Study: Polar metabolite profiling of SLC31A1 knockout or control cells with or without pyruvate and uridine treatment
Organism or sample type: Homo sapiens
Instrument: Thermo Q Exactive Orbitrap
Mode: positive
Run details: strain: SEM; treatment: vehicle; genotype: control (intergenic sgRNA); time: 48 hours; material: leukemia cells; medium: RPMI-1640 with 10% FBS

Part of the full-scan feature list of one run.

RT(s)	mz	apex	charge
382	294.054	3.0e4	-
384	178.123	2.5e5	-
384	90.547	4.1e4	-
384	413.976	3.8e4	-
385	413.993	8.3e4	-
385	147.076	5.5e4	-
385	163.133	3.8e4	-
387	152.057	1.1e5	-
387	162.112	7.3e4	-
387	398.975	3.9e4	-
388	351.009	2.6e5	-
388	364.988	1.5e5	-
388	236.149	3.0e4	-
390	188.128	1.3e5	-
390	459.974	1.0e5	-
390	204.134	3.6e4	-
390	289.072	3.1e4	-
391	90.091	2.7e5	-
391	102.128	1.7e5	-
391	247.129	8.5e4	-
391	173.165	4.4e4	-
392	168.011	1.8e5	-
392	420.955	9.9e4	-
392	501.002	7.2e4	-
392	89.997	6.1e4	-
394	516.979	3.5e4	-
394	315.174	3.2e4	-
395	286.104	7.2e4	-
395	90.547	5.0e4	-
395	213.106	3.3e4	-
397	161.165	2.4e5	-
397	602.000	7.6e4	-
397	182.045	5.8e4	-
397	493.119	3.7e4	-
398	817.928	1.0e5	1
400	146.062	1.1e5	-
400	557.991	7.7e4	-
400	435.937	4.9e4	-
400	460.977	3.5e4	-
401	148.097	1.2e5	-
401	130.086	1.2e5	-
401	120.030	7.5e4	-
401	524.023	4.6e4	-
401	124.024	4.1e4	-
401	172.108	3.3e4	-
401	136.039	3.0e4	-
403	166.097	4.2e5	1
403	263.069	1.3e5	-
403	257.113	6.5e4	-
403	128.051	6.0e4	-
403	167.048	5.4e4	-
403	90.547	5.3e4	-
403	546.006	4.4e4	-
403	436.931	4.3e4	-
403	145.066	4.2e4	-
403	332.145	3.3e4	-
403	518.034	3.1e4	-
404	247.109	2.9e5	-
404	434.934	2.9e5	-
404	836.906	2.4e5	1
404	206.077	1.8e5	-
404	120.061	1.5e5	-
404	513.085	1.1e5	-
404	157.133	1.1e5	-
404	246.113	7.7e4	-
404	852.880	7.3e4	-
404	224.039	7.3e4	-
404	830.901	6.8e4	-
404	455.031	4.4e4	-
404	319.093	3.7e4	-
406	219.097	4.2e5	-
406	287.087	3.7e5	-
406	129.102	3.1e5	-
406	161.092	1.1e5	-
406	912.004	7.5e4	-
406	440.941	7.2e4	-
406	721.502	6.5e4	-
406	349.140	6.4e4	-
406	227.103	6.1e4	-
406	234.077	5.2e4	-
406	307.113	4.0e4	-
407	195.076	3.0e5	-
407	85.028	1.4e5	-
407	181.028	1.3e5	-
407	121.063	9.6e4	-
407	504.070	7.7e4	-
407	222.055	6.0e4	-
407	294.117	4.8e4	-
407	255.061	4.2e4	-
409	103.039	3.0e5	-
409	248.093	2.5e5	-
409	436.141	1.9e5	-
409	188.092	1.6e5	-
409	310.112	1.2e5	-
409	277.055	1.2e5	-
409	454.054	1.2e5	-
409	205.118	1.1e5	-
409	317.096	1.1e5	-
409	258.108	8.4e4	-
409	299.075	6.4e4	-
409	335.107	5.5e4	-
409	293.086	5.2e4	-
409	295.053	5.2e4	-
409	256.082	5.1e4	-
409	268.092	4.4e4	-
410	182.048	1.9e5	-
410	306.117	1.2e5	-
410	341.096	1.1e5	-
410	164.092	9.3e4	-
410	158.045	8.8e4	-
410	84.064	6.8e4	-
410	397.143	6.3e4	-
410	238.082	6.2e4	-
410	479.186	6.1e4	-
410	379.085	5.7e4	-
410	198.087	4.8e4	-
410	346.112	4.1e4	-
410	238.092	3.5e4	-
412	194.048	1.8e5	-
412	377.117	1.7e5	-
412	272.087	1.2e5	-
412	340.112	1.1e5	-
412	408.112	1.1e5	-
412	319.081	8.1e4	-
412	413.140	8.1e4	-
412	413.081	7.9e4	-
412	444.378	6.5e4	-
412	369.091	6.4e4	-
412	168.069	5.4e4	-
412	140.034	4.9e4	-
412	135.055	4.7e4	-
412	329.086	4.7e4	-
413	320.077	3.3e5	1
413	88.112	2.8e5	-
413	386.118	2.1e5	-
413	317.085	1.7e5	-
413	385.086	1.6e5	-
413	331.112	1.5e5	-
413	187.108	1.3e5	-
413	120.069	1.2e5	-
413	123.097	1.1e5	-
413	538.004	1.0e5	-
413	205.082	9.7e4	-
413	246.097	8.4e4	-
413	357.092	7.7e4	-
413	308.097	7.3e4	-
413	101.060	6.6e4	-
413	159.113	6.1e4	-
413	426.123	5.9e4	-
413	259.056	5.2e4	-
413	178.035	4.7e4	-
415	274.080	2.3e5	-
415	325.063	2.3e5	-
415	361.123	1.9e5	-
415	305.097	1.6e5	-
415	258.072	1.5e5	-
415	217.118	1.3e5	-
415	289.102	1.2e5	-
415	359.126	1.2e5	-
415	126.055	1.1e5	-
415	347.107	1.1e5	-
415	315.070	8.3e4	-
415	361.075	8.2e4	-
415	559.995	7.8e4	-
415	183.061	7.8e4	-
415	228.098	7.4e4	-
415	376.133	7.3e4	-
415	428.138	7.0e4	-
415	274.092	6.8e4	-
415	441.060	6.6e4	-
415	318.080	6.5e4	-
415	328.076	6.3e4	-
415	151.087	6.1e4	-
415	162.009	6.0e4	-
415	218.102	5.8e4	-
415	521.096	5.6e4	-
415	653.101	5.3e4	-
415	453.075	5.0e4	-
415	218.066	4.6e4	-
415	314.086	4.5e4	-
415	487.106	4.5e4	-
415	384.084	4.3e4	-
416	116.065	3.3e5	-
416	191.103	3.3e5	-
416	282.083	2.8e5	-
416	259.092	2.3e5	-
416	306.081	1.7e5	-
416	401.069	1.2e5	-
416	304.102	9.2e4	-
416	424.107	8.9e4	-
416	172.024	8.0e4	-
416	510.144	7.9e4	-
416	297.107	7.9e4	-
416	271.092	7.3e4	-
416	424.143	7.3e4	-
416	441.160	6.7e4	-
416	299.085	6.5e4	-
416	198.076	6.4e4	-
416	241.082	6.1e4	-
416	413.066	6.0e4	-
